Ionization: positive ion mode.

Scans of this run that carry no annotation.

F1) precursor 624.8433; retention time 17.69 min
198.953 (0.11)
200.951 (0.13)
216.919 (0.14)
220.939 (0.09)
225.054 (0.42)
225.066 (0.16)
226.953 (1.00)
226.974 (0.08)
284.967 (0.12)
334.926 (0.10)
352.886 (0.10)
352.903 (0.09)
354.887 (0.09)
361.026 (0.11)
362.926 (0.22)
420.881 (0.29)
422.884 (0.08)
430.897 (0.08)
430.916 (0.12)
430.930 (0.07)
445.980 (0.08)
488.877 (0.13)

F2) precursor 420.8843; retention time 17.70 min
213.118 (0.06)
215.076 (0.08)
216.924 (1.00)
218.921 (0.24)
220.932 (0.07)
224.177 (0.08)
225.051 (0.14)
226.951 (0.89)
226.969 (0.20)
232.894 (0.07)
235.995 (0.06)
237.149 (0.07)
239.150 (0.11)
246.122 (0.07)
282.969 (0.06)
309.039 (0.06)
311.290 (0.07)
351.200 (0.06)
354.994 (0.09)
355.014 (0.17)
360.251 (0.06)
419.325 (0.09)

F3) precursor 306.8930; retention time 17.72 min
195.915 (0.20)
203.068 (0.46)
204.008 (0.18)
204.069 (0.18)
208.883 (0.25)
211.154 (0.24)
215.105 (0.21)
219.197 (0.17)
220.189 (0.15)
225.141 (0.24)
238.116 (0.19)
238.908 (0.20)
241.868 (0.20)
245.121 (1.00)
245.138 (0.21)
245.157 (0.23)
246.153 (0.22)
253.882 (0.26)
259.224 (0.27)
262.118 (0.20)
267.056 (0.33)
270.147 (0.22)

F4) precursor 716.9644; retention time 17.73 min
200.952 (0.17)
225.052 (0.27)
226.952 (1.00)
226.988 (0.08)
232.906 (0.05)
242.933 (0.08)
288.922 (0.05)
308.899 (0.06)
335.028 (0.06)
352.899 (0.05)
361.012 (0.05)
361.030 (0.10)
362.925 (0.13)
390.928 (0.05)
408.859 (0.05)
430.914 (0.09)
442.979 (0.05)
447.917 (0.05)
472.901 (0.06)
496.994 (0.06)
648.981 (0.05)
716.961 (0.08)

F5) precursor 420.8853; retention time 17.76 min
197.016 (0.09)
198.958 (0.20)
216.923 (1.00)
218.077 (0.09)
218.918 (0.19)
218.935 (0.13)
223.142 (0.08)
224.998 (0.09)
225.056 (0.32)
226.952 (0.51)
227.954 (0.09)
236.932 (0.08)
245.121 (0.14)
252.951 (0.09)
283.969 (0.08)
300.907 (0.15)
351.003 (0.15)
366.138 (0.08)
382.860 (0.08)
396.009 (0.09)
419.205 (0.10)
419.380 (0.09)

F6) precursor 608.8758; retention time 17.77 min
200.951 (0.49)
218.919 (0.11)
225.052 (0.61)
226.953 (0.59)
227.959 (0.11)
265.048 (0.07)
267.098 (0.10)
294.940 (0.12)
306.894 (0.16)
307.033 (0.08)
336.927 (1.00)
337.945 (0.07)
340.962 (0.08)
361.030 (0.12)
362.034 (0.08)
362.930 (0.16)
404.909 (0.41)
408.915 (0.15)
414.874 (0.07)
471.016 (0.11)
472.903 (0.52)
472.954 (0.10)

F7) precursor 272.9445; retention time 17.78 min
201.184 (0.23)
203.071 (0.11)
203.239 (0.10)
205.077 (0.22)
212.080 (0.19)
215.952 (0.16)
216.150 (0.16)
219.104 (0.17)
220.211 (0.15)
225.054 (1.00)
225.237 (0.20)
226.055 (0.30)
229.055 (0.22)
229.102 (0.20)
231.874 (0.30)
237.222 (0.17)
239.164 (0.17)
255.112 (0.22)
255.232 (0.19)
256.263 (0.15)
257.084 (0.27)
257.266 (0.21)

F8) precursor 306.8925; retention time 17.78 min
199.940 (0.04)
201.058 (0.08)
202.106 (0.08)
203.069 (0.09)
203.130 (0.04)
207.057 (0.12)
226.173 (0.06)
232.180 (0.08)
241.123 (0.10)
245.117 (1.00)
246.116 (0.23)
246.134 (0.12)
249.810 (0.04)
262.230 (0.13)
275.906 (0.05)
277.159 (0.05)
277.225 (0.05)
287.229 (0.11)
293.035 (0.13)
298.027 (0.05)
305.203 (0.13)

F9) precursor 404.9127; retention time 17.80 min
200.954 (1.00)
208.881 (0.11)
216.918 (0.07)
225.051 (0.16)
225.072 (0.10)
243.191 (0.10)
257.124 (0.07)
262.969 (0.06)
267.093 (0.09)
267.098 (0.13)
268.103 (0.08)
272.116 (0.06)
287.184 (0.07)
289.003 (0.07)
303.024 (0.07)
305.040 (0.07)
339.031 (0.08)
339.050 (0.08)
365.245 (0.06)
379.023 (0.06)
379.047 (0.06)
403.243 (0.07)

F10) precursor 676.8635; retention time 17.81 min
200.952 (0.53)
200.971 (0.25)
216.926 (0.17)
216.930 (0.12)
225.052 (0.55)
226.951 (1.00)
226.983 (0.29)
247.033 (0.13)
333.032 (0.12)
336.922 (0.13)
352.903 (0.14)
361.029 (0.23)
362.925 (0.29)
404.921 (0.42)
422.873 (0.11)
430.918 (0.14)
439.199 (0.12)
472.916 (0.34)
495.274 (0.26)
496.274 (0.12)
540.892 (0.28)
663.450 (0.21)

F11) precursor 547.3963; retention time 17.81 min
198.957 (0.11)
211.023 (0.09)
216.923 (0.12)
225.050 (0.29)
226.952 (0.36)
249.072 (0.07)
256.962 (0.10)
272.972 (0.09)
285.019 (0.08)
294.939 (0.07)
305.138 (1.00)
306.145 (0.10)
318.792 (0.07)
323.141 (0.18)
323.157 (0.27)
335.032 (0.08)
336.796 (0.08)
366.140 (0.07)
419.348 (0.10)
489.799 (0.15)
489.810 (0.12)
522.061 (0.10)

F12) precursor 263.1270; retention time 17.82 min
195.136 (0.09)
197.949 (0.10)
203.071 (1.00)
203.087 (0.25)
203.148 (0.07)
203.250 (0.04)
203.975 (0.05)
204.073 (0.18)
204.089 (0.10)
204.917 (0.10)
205.002 (0.06)
205.109 (0.05)
205.256 (0.04)
207.050 (0.04)
209.177 (0.05)
219.177 (0.06)
227.148 (0.11)
231.038 (0.12)
231.102 (0.04)
240.862 (0.04)
244.099 (0.10)
246.966 (0.04)

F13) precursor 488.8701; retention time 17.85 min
195.129 (0.06)
200.949 (0.10)
203.082 (0.07)
216.922 (0.39)
216.937 (0.16)
218.917 (0.15)
225.051 (0.33)
226.953 (1.00)
226.970 (0.25)
227.975 (0.06)
266.170 (0.10)
280.900 (0.06)
284.997 (0.11)
300.904 (0.06)
305.042 (0.06)
327.011 (0.11)
350.987 (0.07)
355.014 (0.13)
361.021 (0.12)
366.355 (0.07)
399.958 (0.07)
487.364 (0.09)

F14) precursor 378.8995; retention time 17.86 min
195.121 (0.52)
204.080 (0.18)
204.923 (0.18)
208.883 (0.32)
214.264 (0.23)
218.880 (0.18)
224.874 (0.20)
226.906 (0.20)
226.950 (0.38)
242.864 (0.19)
245.136 (0.40)
252.955 (0.20)
258.072 (0.18)
278.103 (0.22)
279.002 (0.19)
294.906 (0.32)
295.928 (0.32)
296.930 (0.47)
331.921 (0.18)
333.054 (0.18)
337.973 (1.00)
341.304 (0.19)

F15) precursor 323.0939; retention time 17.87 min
198.954 (0.14)
200.972 (0.26)
204.954 (0.21)
209.079 (0.23)
218.873 (0.18)
218.945 (0.17)
222.866 (0.19)
245.116 (1.00)
245.132 (0.38)
245.229 (0.21)
247.233 (0.17)
248.114 (0.17)
255.061 (0.24)
259.007 (0.21)
267.236 (0.15)
273.152 (0.21)
274.997 (0.27)
279.096 (0.24)
279.155 (0.20)
280.861 (0.26)
305.136 (0.21)
305.157 (0.18)

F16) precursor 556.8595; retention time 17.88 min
200.955 (0.13)
216.909 (0.08)
216.923 (0.30)
225.054 (0.29)
225.072 (0.09)
226.951 (1.00)
226.977 (0.19)
247.037 (0.08)
284.907 (0.10)
284.960 (0.12)
284.983 (0.09)
288.922 (0.16)
306.897 (0.08)
352.899 (0.44)
353.002 (0.13)
354.911 (0.14)
354.917 (0.10)
361.023 (0.21)
371.225 (0.31)
372.220 (0.08)
420.881 (0.20)
486.967 (0.09)

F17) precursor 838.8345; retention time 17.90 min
216.916 (0.04)
216.929 (0.04)
225.058 (0.06)
226.951 (1.00)
226.971 (0.14)
227.952 (0.04)
228.955 (0.04)
242.928 (0.06)
294.935 (0.09)
361.024 (0.08)
361.036 (0.05)
362.919 (0.15)
371.158 (0.03)
430.908 (0.16)
472.904 (0.03)
496.999 (0.03)
498.909 (0.08)
566.880 (0.17)
634.881 (0.06)
702.864 (0.12)
703.868 (0.05)
770.858 (0.07)

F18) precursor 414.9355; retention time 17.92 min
198.956 (0.28)
204.912 (0.19)
210.014 (0.21)
210.973 (0.26)
225.052 (0.47)
226.952 (0.99)
226.969 (0.37)
227.053 (0.19)
236.066 (0.20)
258.968 (0.20)
269.012 (0.25)
272.949 (0.28)
279.902 (0.26)
281.899 (0.30)
345.079 (0.41)
351.280 (0.50)
388.988 (0.34)
389.003 (0.30)
397.271 (0.24)
412.987 (0.20)
413.259 (1.00)
413.352 (0.20)

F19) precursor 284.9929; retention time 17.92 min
199.052 (0.89)
205.202 (0.50)
208.093 (0.55)
214.096 (0.34)
216.925 (0.41)
217.085 (0.64)
224.115 (0.52)
224.980 (0.41)
225.187 (0.70)
227.141 (0.52)
229.120 (0.45)
239.086 (0.61)
243.093 (0.95)
245.121 (0.75)
249.184 (0.34)
249.234 (0.80)
252.162 (0.57)
252.184 (0.48)
269.247 (0.39)
277.014 (0.68)
283.178 (0.30)
283.252 (1.00)

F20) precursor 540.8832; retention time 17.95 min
200.952 (0.77)
200.985 (0.21)
201.953 (0.07)
225.054 (0.16)
225.069 (0.08)
226.951 (0.62)
226.969 (0.10)
242.923 (0.20)
245.116 (0.08)
247.039 (0.11)
267.099 (0.20)
268.939 (0.14)
270.979 (0.12)
327.198 (0.30)
336.926 (1.00)
337.928 (0.11)
361.030 (0.10)
362.970 (0.07)
404.913 (0.34)
406.997 (0.08)
407.017 (0.17)
471.788 (0.08)

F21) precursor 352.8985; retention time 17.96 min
200.978 (0.24)
203.067 (0.20)
209.879 (0.23)
225.049 (0.22)
226.896 (0.41)
226.947 (1.00)
226.958 (0.87)
227.954 (0.20)
232.861 (0.22)
236.899 (0.23)
238.927 (0.31)
245.115 (0.88)
248.122 (0.21)
250.893 (0.24)
268.903 (0.46)
268.956 (0.27)
283.889 (0.23)
290.911 (0.21)
294.883 (0.20)
305.860 (0.37)
309.109 (0.23)
309.940 (0.32)

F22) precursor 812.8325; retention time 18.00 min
200.953 (0.15)
204.951 (0.05)
225.051 (0.12)
226.952 (1.00)
227.947 (0.08)
242.929 (0.09)
262.921 (0.05)
280.899 (0.05)
288.922 (0.13)
336.930 (0.13)
352.885 (0.06)
356.898 (0.09)
362.925 (0.13)
363.930 (0.05)
423.940 (0.05)
430.908 (0.19)
446.888 (0.06)
447.011 (0.05)
540.896 (0.13)
676.861 (0.12)
699.884 (0.06)
810.493 (0.05)

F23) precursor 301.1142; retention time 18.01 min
200.974 (0.07)
204.921 (0.10)
213.845 (0.07)
215.984 (0.10)
225.171 (0.07)
229.086 (0.07)
232.894 (0.09)
232.911 (0.07)
232.976 (0.10)
235.091 (0.10)
239.072 (0.08)
240.240 (0.09)
245.117 (1.00)
245.983 (0.07)
257.187 (0.09)
259.113 (0.08)
263.173 (0.08)
267.124 (0.09)
267.194 (0.08)
283.167 (0.07)
283.275 (0.08)
299.223 (0.08)

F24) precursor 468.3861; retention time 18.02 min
226.948 (0.05)
226.961 (0.04)
242.930 (0.04)
244.913 (0.04)
245.117 (1.00)
245.141 (0.17)
245.163 (0.04)
246.119 (0.16)
247.119 (0.05)
264.127 (0.03)
272.955 (0.03)
283.171 (0.06)
332.995 (0.03)
387.119 (0.03)
468.380 (0.04)

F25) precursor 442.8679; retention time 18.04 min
214.930 (0.19)
219.172 (0.15)
224.106 (0.15)
225.159 (0.15)
226.955 (1.00)
238.911 (0.15)
242.919 (0.39)
253.974 (0.16)
262.906 (0.22)
278.905 (0.15)
289.967 (0.16)
304.898 (0.17)
305.917 (0.16)
306.896 (0.37)
307.088 (0.18)
308.913 (0.15)
352.897 (0.16)
357.210 (0.21)
360.887 (0.17)
413.249 (0.18)
428.949 (0.17)
441.300 (0.35)

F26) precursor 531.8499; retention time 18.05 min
198.956 (0.14)
198.966 (0.10)
200.951 (0.15)
200.955 (0.21)
225.054 (0.61)
226.951 (1.00)
226.971 (0.20)
326.900 (0.14)
336.802 (0.13)
361.014 (0.14)
362.911 (0.11)
362.934 (0.10)
362.943 (0.10)
363.791 (0.14)
398.891 (0.12)
426.800 (0.10)
430.912 (0.24)
451.789 (0.09)
465.221 (0.10)
471.797 (0.11)
489.785 (0.12)
489.807 (0.09)

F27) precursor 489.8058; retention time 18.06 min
216.912 (0.06)
216.924 (0.08)
216.933 (0.07)
217.001 (0.09)
218.913 (0.09)
218.917 (0.15)
218.921 (0.10)
225.050 (0.12)
226.055 (0.10)
226.951 (1.00)
226.970 (0.20)
228.960 (0.09)
277.044 (0.07)
284.956 (0.13)
288.916 (0.27)
292.954 (0.06)
293.031 (0.07)
341.058 (0.06)
348.948 (0.06)
360.838 (0.08)
376.990 (0.09)
419.246 (0.06)

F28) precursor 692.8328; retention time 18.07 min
200.950 (0.26)
216.923 (0.11)
225.055 (0.19)
226.952 (1.00)
226.968 (0.25)
227.952 (0.09)
267.094 (0.08)
284.951 (0.09)
343.917 (0.07)
352.904 (0.27)
361.022 (0.11)
362.923 (0.28)
406.801 (0.07)
420.879 (0.26)
420.897 (0.09)
420.917 (0.09)
430.908 (0.15)
472.912 (0.09)
488.878 (0.07)
588.725 (0.08)
626.828 (0.08)
630.098 (0.08)

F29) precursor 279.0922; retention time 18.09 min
196.082 (0.01)
197.076 (0.01)
201.048 (0.25)
202.052 (0.03)
205.015 (0.03)
205.032 (0.02)
207.134 (0.02)
209.073 (0.02)
209.126 (0.02)
217.038 (0.01)
218.021 (0.03)
219.057 (0.17)
219.208 (0.02)
219.893 (0.01)
220.039 (0.01)
233.069 (0.01)
235.173 (0.02)
236.030 (0.02)
244.092 (0.01)
250.214 (0.02)
253.891 (0.01)
279.093 (1.00)

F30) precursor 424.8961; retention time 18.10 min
203.071 (0.12)
218.919 (0.03)
220.935 (0.09)
226.951 (0.05)
239.149 (0.11)
245.118 (1.00)
246.120 (0.23)
247.116 (0.03)
263.122 (0.04)
288.929 (0.07)

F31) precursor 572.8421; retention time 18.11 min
225.052 (0.64)
226.951 (1.00)
232.908 (0.46)
242.930 (0.23)
247.037 (0.18)
300.889 (0.57)
318.793 (0.22)
325.809 (0.18)
336.805 (0.70)
368.882 (0.38)
371.227 (0.24)
381.801 (0.52)
426.799 (0.23)
436.864 (0.31)
436.871 (0.25)
471.792 (0.40)
471.798 (0.37)
471.815 (0.28)
489.808 (0.30)
503.853 (0.28)
504.867 (0.22)
507.817 (0.29)

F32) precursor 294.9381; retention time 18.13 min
196.893 (0.10)
197.898 (0.08)
199.112 (0.10)
203.073 (0.43)
204.945 (0.12)
221.144 (0.19)
225.046 (0.46)
226.056 (0.13)
226.947 (1.00)
226.991 (0.15)
227.049 (0.16)
227.954 (0.15)
228.998 (0.18)
234.924 (0.12)
237.965 (0.18)
239.254 (0.10)
258.151 (0.14)
264.267 (0.18)
276.891 (0.15)
277.184 (0.09)
279.227 (0.18)
293.166 (0.10)

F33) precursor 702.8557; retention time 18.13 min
198.959 (0.09)
216.923 (0.08)
225.053 (0.23)
226.951 (1.00)
226.978 (0.13)
242.920 (0.05)
294.938 (0.09)
361.027 (0.04)
362.927 (0.22)
370.898 (0.04)
376.984 (0.06)
382.918 (0.04)
397.874 (0.03)
424.891 (0.04)
430.888 (0.04)
430.914 (0.62)
496.825 (0.04)
497.009 (0.11)
498.903 (0.15)
562.686 (0.04)
566.890 (0.18)
595.761 (0.04)

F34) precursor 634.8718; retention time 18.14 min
198.960 (0.06)
225.049 (0.19)
225.066 (0.09)
226.056 (0.06)
226.951 (1.00)
226.974 (0.10)
242.925 (0.07)
254.890 (0.05)
267.110 (0.05)
288.951 (0.05)
294.919 (0.05)
294.941 (0.05)
306.887 (0.06)
361.028 (0.17)
362.927 (0.37)
430.857 (0.07)
430.880 (0.05)
430.914 (0.31)
498.895 (0.10)
504.859 (0.05)
567.764 (0.05)
567.925 (0.05)

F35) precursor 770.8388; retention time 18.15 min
200.952 (0.09)
225.050 (0.11)
226.952 (1.00)
226.974 (0.13)
226.997 (0.06)
242.934 (0.05)
288.916 (0.05)
293.958 (0.05)
306.900 (0.08)
332.219 (0.05)
335.021 (0.06)
362.921 (0.11)
362.982 (0.07)
430.913 (0.27)
431.920 (0.06)
498.897 (0.23)
523.877 (0.05)
539.011 (0.08)
566.892 (0.07)
574.848 (0.07)
634.866 (0.05)
634.932 (0.08)

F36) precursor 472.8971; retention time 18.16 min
195.057 (0.08)
198.952 (0.12)
200.953 (1.00)
204.918 (0.12)
207.006 (0.07)
225.050 (0.28)
226.952 (0.47)
254.875 (0.07)
275.822 (0.07)
281.910 (0.08)
284.959 (0.11)
288.922 (0.13)
294.924 (0.24)
302.822 (0.10)
336.022 (0.08)
336.928 (0.33)
342.793 (0.07)
371.214 (0.07)
379.011 (0.09)
379.025 (0.10)
380.805 (0.09)
471.335 (0.10)

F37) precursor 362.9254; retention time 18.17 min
194.950 (0.10)
195.067 (0.09)
202.862 (0.11)
224.930 (0.18)
225.053 (0.65)
225.886 (0.16)
226.952 (1.00)
226.967 (0.25)
227.021 (0.11)
236.866 (0.14)
244.906 (0.15)
251.048 (0.10)
258.860 (0.09)
278.921 (0.16)
294.875 (0.13)
295.241 (0.10)
295.880 (0.09)
295.950 (0.14)
296.921 (0.09)
305.187 (0.09)
318.915 (0.10)
336.909 (0.09)

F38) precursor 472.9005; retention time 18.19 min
200.951 (1.00)
208.880 (0.07)
225.054 (0.22)
226.893 (0.09)
226.951 (0.40)
267.106 (0.15)
268.908 (0.08)
268.948 (0.13)
280.907 (0.07)
294.933 (0.13)
300.894 (0.07)
310.918 (0.13)
322.960 (0.08)
336.845 (0.10)
336.912 (0.14)
346.834 (0.12)
381.793 (0.09)
404.915 (0.08)
413.276 (0.15)
470.325 (0.08)
471.273 (0.12)
471.358 (0.10)

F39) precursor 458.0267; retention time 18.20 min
198.955 (0.36)
198.965 (0.38)
226.948 (1.00)
227.945 (0.18)
228.956 (0.16)
246.990 (0.16)
262.919 (0.22)
300.895 (0.20)
302.212 (0.15)
303.907 (0.15)
315.026 (0.16)
315.187 (0.19)
320.889 (0.16)
320.952 (0.20)
322.867 (0.30)
322.889 (0.20)
334.945 (0.28)
356.984 (0.20)
358.927 (0.17)
376.399 (0.16)
379.915 (0.17)
456.318 (0.16)

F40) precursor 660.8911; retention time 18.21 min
198.926 (0.10)
198.956 (0.14)
225.056 (0.16)
226.951 (1.00)
232.908 (0.12)
242.926 (0.10)
267.927 (0.18)
294.921 (0.13)
294.943 (0.14)
316.873 (0.14)
341.931 (0.14)
356.926 (0.10)
361.079 (0.10)
363.928 (0.12)
379.022 (0.11)
436.841 (0.13)
456.897 (0.12)
460.929 (0.11)
489.869 (0.14)
545.849 (0.12)
549.961 (0.12)
592.915 (0.19)

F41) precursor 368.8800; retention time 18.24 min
213.165 (0.08)
232.909 (1.00)
235.102 (0.08)
244.994 (0.07)
245.113 (0.39)
246.117 (0.07)
248.905 (0.10)
248.971 (0.07)
249.184 (0.10)
254.895 (0.45)
254.931 (0.08)
255.134 (0.08)
267.126 (0.08)
270.990 (0.07)
301.207 (0.27)
303.144 (0.08)
305.179 (0.08)
306.016 (0.08)
306.852 (0.10)
306.882 (0.08)
308.001 (0.08)
326.054 (0.08)

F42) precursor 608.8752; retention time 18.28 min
198.952 (0.24)
200.952 (0.90)
204.065 (0.12)
220.933 (0.14)
225.053 (0.22)
226.952 (1.00)
227.177 (0.16)
267.099 (0.32)
294.942 (0.16)
297.006 (0.12)
312.046 (0.17)
313.891 (0.14)
336.926 (0.76)
336.960 (0.25)
358.921 (0.14)
370.873 (0.15)
384.897 (0.14)
404.915 (0.33)
442.876 (0.18)
472.902 (0.21)
524.788 (0.13)
540.760 (0.14)

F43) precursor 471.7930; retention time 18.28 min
196.106 (0.06)
200.952 (1.00)
200.983 (0.06)
208.894 (0.14)
226.949 (0.30)
249.075 (0.05)
251.861 (0.09)
255.890 (0.05)
283.175 (0.06)
284.183 (0.06)
291.047 (0.06)
291.860 (0.05)
294.919 (0.36)
308.892 (0.07)
336.924 (0.27)
336.957 (0.05)
374.916 (0.06)
382.943 (0.05)
385.816 (0.05)
415.986 (0.06)
469.321 (0.07)
470.212 (0.05)

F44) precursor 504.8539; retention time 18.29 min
216.925 (0.09)
220.934 (0.15)
226.957 (0.11)
232.915 (0.21)
236.874 (0.14)
254.900 (0.14)
276.983 (0.11)
288.915 (0.12)
300.896 (1.00)
303.899 (0.09)
310.845 (0.10)
322.889 (0.10)
336.800 (0.11)
366.911 (0.10)
368.882 (0.38)
368.915 (0.15)
369.929 (0.10)
382.919 (0.10)
394.933 (0.14)
451.996 (0.10)
459.812 (0.13)
471.795 (0.18)

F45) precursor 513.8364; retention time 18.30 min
226.896 (0.25)
226.951 (1.00)
232.901 (0.28)
242.923 (0.74)
243.939 (0.25)
252.898 (0.26)
267.921 (0.24)
306.890 (0.27)
307.797 (0.22)
314.818 (0.39)
318.792 (0.23)
327.201 (0.90)
330.810 (0.50)
336.807 (0.31)
337.813 (0.28)
378.895 (0.23)
388.880 (0.25)
426.800 (0.29)
445.841 (0.24)
471.786 (0.40)
489.805 (0.33)
511.805 (0.30)

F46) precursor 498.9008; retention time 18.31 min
225.052 (0.12)
226.952 (1.00)
226.971 (0.14)
229.911 (0.03)
244.899 (0.04)
283.172 (0.04)
293.098 (0.04)
294.931 (0.06)
302.919 (0.04)
361.025 (0.09)
362.919 (0.06)
362.944 (0.03)
379.027 (0.04)
383.933 (0.04)

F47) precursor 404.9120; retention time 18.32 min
196.867 (0.16)
200.046 (0.17)
200.952 (0.98)
200.959 (1.00)
222.927 (0.16)
226.892 (0.17)
228.144 (0.24)
235.030 (0.16)
249.916 (0.16)
253.160 (0.19)
258.229 (0.20)
259.981 (0.26)
266.176 (0.16)
267.922 (0.55)
288.923 (0.18)
295.688 (0.19)
306.850 (0.19)
319.358 (0.22)
325.899 (0.17)
359.708 (0.25)
362.328 (0.16)
379.013 (0.46)

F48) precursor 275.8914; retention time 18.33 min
195.022 (0.30)
199.177 (0.62)
200.972 (0.14)
202.997 (0.80)
203.009 (1.00)
204.131 (0.28)
205.017 (0.52)
209.110 (0.42)
210.960 (0.52)
218.018 (0.46)
219.055 (0.80)
219.247 (0.36)
234.957 (0.36)
236.753 (0.24)
237.050 (0.32)
239.091 (0.46)
245.048 (0.82)
256.182 (0.56)
259.084 (0.40)
274.145 (0.34)
274.193 (0.42)

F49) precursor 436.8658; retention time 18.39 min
204.925 (0.11)
209.033 (0.08)
210.203 (0.08)
220.930 (0.08)
221.137 (0.11)
232.908 (1.00)
239.146 (0.47)
239.158 (0.12)
240.150 (0.12)
288.925 (0.09)
298.874 (0.08)
300.896 (0.54)
302.894 (0.11)
305.137 (0.19)
307.123 (0.08)
312.949 (0.09)
313.981 (0.08)
322.888 (0.21)
346.163 (0.08)
355.908 (0.08)
381.940 (0.10)
435.297 (0.09)

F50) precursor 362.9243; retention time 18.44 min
199.101 (0.16)
218.866 (0.32)
224.877 (0.19)
225.052 (0.33)
226.949 (1.00)
244.901 (0.58)
259.064 (0.19)
260.915 (0.17)
261.024 (0.18)
267.915 (0.17)
269.953 (0.17)
277.136 (0.19)
284.692 (0.22)
293.901 (0.17)
294.885 (0.26)
318.857 (0.21)
318.922 (0.30)
323.695 (0.30)
323.958 (0.26)
325.145 (0.21)
337.891 (0.19)
355.960 (0.17)

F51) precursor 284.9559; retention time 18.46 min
196.919 (0.41)
198.027 (0.41)
199.043 (0.45)
199.864 (0.47)
210.083 (0.33)
211.116 (0.36)
213.172 (0.42)
218.083 (0.44)
224.925 (0.52)
226.233 (0.39)
227.984 (0.44)
228.984 (0.33)
234.947 (0.35)
240.109 (0.38)
242.952 (0.74)
243.108 (0.41)
245.124 (0.39)
251.179 (1.00)
251.244 (0.70)
265.193 (0.44)
272.113 (0.42)
283.219 (0.58)

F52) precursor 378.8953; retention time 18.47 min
195.122 (0.37)
200.967 (0.22)
202.130 (0.23)
218.882 (0.38)
220.882 (0.51)
226.892 (0.94)
232.854 (0.22)
252.890 (0.21)
253.880 (0.34)
254.884 (0.30)
269.875 (0.21)
295.931 (0.32)
312.853 (0.22)
322.956 (0.36)
335.021 (0.22)
337.725 (0.23)
337.950 (0.38)
337.968 (0.84)
337.974 (1.00)
377.249 (0.22)
377.285 (0.43)
377.303 (0.37)

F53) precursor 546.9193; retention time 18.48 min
200.952 (0.25)
211.020 (0.20)
211.040 (0.17)
226.950 (0.71)
253.943 (0.17)
274.942 (0.22)
305.138 (1.00)
305.158 (0.18)
306.133 (0.31)
306.144 (0.24)
326.949 (0.17)
336.796 (0.33)
336.823 (0.43)
362.920 (0.21)
363.797 (0.20)
373.014 (0.17)
381.794 (0.33)
395.831 (0.18)
453.776 (0.17)
471.791 (0.77)
489.806 (0.36)
491.817 (0.23)

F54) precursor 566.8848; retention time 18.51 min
225.049 (0.12)
226.952 (1.00)
232.909 (0.13)
270.945 (0.07)
281.916 (0.08)
294.874 (0.10)
294.942 (0.20)
302.910 (0.08)
308.888 (0.08)
362.865 (0.14)
362.927 (0.38)
362.955 (0.10)
377.927 (0.07)
386.857 (0.08)
412.975 (0.09)
430.863 (0.08)
430.910 (0.26)
449.860 (0.07)
494.816 (0.11)
498.792 (0.07)
498.837 (0.18)
562.850 (0.09)

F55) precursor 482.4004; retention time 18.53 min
220.930 (0.20)
226.951 (1.00)
239.139 (0.30)
253.906 (0.23)
258.965 (0.28)
263.958 (0.21)
278.897 (0.52)
283.176 (0.95)
284.168 (0.21)
300.948 (0.32)
321.882 (0.19)
322.888 (0.19)
328.935 (0.19)
353.847 (0.20)
359.078 (0.21)
368.882 (0.19)
371.854 (0.20)
377.362 (0.22)
378.809 (0.32)
405.984 (0.19)
414.881 (0.29)
423.815 (0.21)

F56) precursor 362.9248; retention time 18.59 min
195.125 (0.13)
197.129 (0.21)
197.992 (0.19)
208.879 (0.47)
217.887 (0.14)
220.882 (0.14)
226.950 (1.00)
227.910 (0.19)
233.858 (0.15)
235.870 (0.19)
236.882 (0.15)
236.908 (0.17)
251.041 (0.15)
252.046 (0.14)
264.956 (0.15)
267.907 (0.14)
276.872 (0.24)
278.871 (0.18)
298.874 (0.14)
323.959 (0.14)
337.932 (0.37)
345.155 (0.14)

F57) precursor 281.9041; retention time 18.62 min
196.005 (0.15)
201.041 (0.14)
201.999 (0.13)
203.070 (0.19)
205.015 (0.35)
209.130 (0.12)
215.118 (0.11)
221.018 (0.14)
221.123 (0.17)
225.994 (0.11)
232.938 (0.15)
239.081 (0.12)
242.073 (0.12)
250.173 (0.75)
250.207 (0.12)
251.171 (0.14)
253.872 (0.12)
265.181 (0.12)
279.092 (0.17)
279.104 (0.12)
280.099 (1.00)
280.182 (0.11)

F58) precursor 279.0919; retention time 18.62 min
196.998 (0.02)
199.920 (0.02)
201.045 (0.20)
203.007 (0.05)
203.069 (0.04)
204.177 (0.02)
205.001 (0.03)
205.068 (0.02)
206.007 (0.02)
209.081 (0.02)
218.092 (0.02)
219.060 (0.10)
220.175 (0.02)
234.052 (0.02)
236.059 (0.02)
238.050 (0.02)
241.970 (0.01)
249.196 (0.02)
250.175 (0.02)
251.912 (0.02)
277.222 (0.02)
279.093 (1.00)

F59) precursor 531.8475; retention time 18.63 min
200.961 (0.28)
226.950 (0.51)
230.984 (0.36)
232.863 (0.30)
258.808 (0.24)
279.933 (0.25)
281.805 (0.23)
312.810 (0.30)
328.821 (0.36)
329.188 (0.23)
330.789 (0.38)
330.905 (0.28)
336.799 (1.00)
368.883 (0.35)
394.957 (0.33)
419.847 (0.31)
461.532 (0.23)
471.800 (0.84)
474.981 (0.25)
475.768 (0.23)
489.809 (0.81)
496.825 (0.25)

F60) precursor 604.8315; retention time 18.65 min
198.952 (0.61)
226.886 (0.35)
226.950 (0.70)
257.057 (0.35)
281.903 (0.39)
288.919 (1.00)
295.004 (0.36)
297.916 (0.48)
300.893 (0.41)
305.925 (0.65)
322.965 (0.35)
336.801 (0.38)
362.907 (0.36)
398.896 (0.46)
400.921 (0.42)
424.902 (0.37)
430.915 (0.57)
490.891 (0.37)
491.809 (0.38)
503.855 (0.50)
540.845 (0.35)
546.884 (0.45)
